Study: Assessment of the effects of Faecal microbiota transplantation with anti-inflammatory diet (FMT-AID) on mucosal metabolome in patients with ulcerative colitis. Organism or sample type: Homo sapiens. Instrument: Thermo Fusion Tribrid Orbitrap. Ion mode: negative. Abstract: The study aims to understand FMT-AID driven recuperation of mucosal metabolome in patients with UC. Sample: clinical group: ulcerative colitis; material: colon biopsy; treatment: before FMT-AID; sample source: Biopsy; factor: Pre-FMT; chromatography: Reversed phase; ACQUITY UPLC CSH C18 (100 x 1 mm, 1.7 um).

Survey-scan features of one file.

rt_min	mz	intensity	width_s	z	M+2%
11.27	700.5294	7.3e4	55	1	-
11.27	634.3343	5.8e4	9	1	-
11.27	750.5466	5.2e4	66	1	-
11.27	451.2832	4.9e4	103	-	-
11.27	494.3619	3.9e4	20	1	-
11.27	400.2528	3.1e4	16	-	-
11.27	556.3178	2.6e4	9	-	-
11.27	337.2058	2.5e4	128	-	-
11.27	421.2270	2.4e4	125	-	-
11.27	433.2725	1.7e4	98	-	-
11.27	772.5289	1.4e4	62	-	-
11.27	310.1780	1.2e4	41	-	-
11.27	726.5459	1.1e4	32	-	-
11.27	100.9444	1.0e4	46	-	-
11.27	112.0231	7.7e3	20	-	-
11.30	731.4050	6.0e4	7	1	-
11.30	457.2269	4.3e4	11	-	-
11.30	77.2697	3.2e4	7	-	-
11.30	741.4339	2.7e4	7	-	-
11.30	478.3204	2.4e4	9	-	-
11.30	506.3252	2.2e4	20	-	-
11.30	448.2833	1.5e4	9	-	-
11.30	130.9469	1.3e4	16	-	-
11.33	384.2546	5.8e4	36	1	-
11.33	437.3273	3.4e4	9	-	-
11.33	578.2193	3.2e4	9	-	-
11.33	304.0838	2.1e4	7	-	-
11.33	119.5731	1.8e4	7	-	-
11.33	492.3102	1.0e4	7	-	-
11.33	133.0141	1.0e4	41	-	-
11.33	440.2232	1.0e4	7	-	-
11.36	361.2153	4.8e4	11	-	-
11.36	724.5202	2.0e4	52	-	-
11.36	608.2521	1.8e4	7	-	-
11.36	298.2470	1.4e4	9	-	-
11.36	136.8915	9.3e3	16	-	-
11.39	173.5385	6.2e4	21	-	-
11.39	616.3625	4.6e4	9	-	-
11.39	322.0943	2.8e4	9	-	-
11.39	421.2723	1.6e4	103	-	-
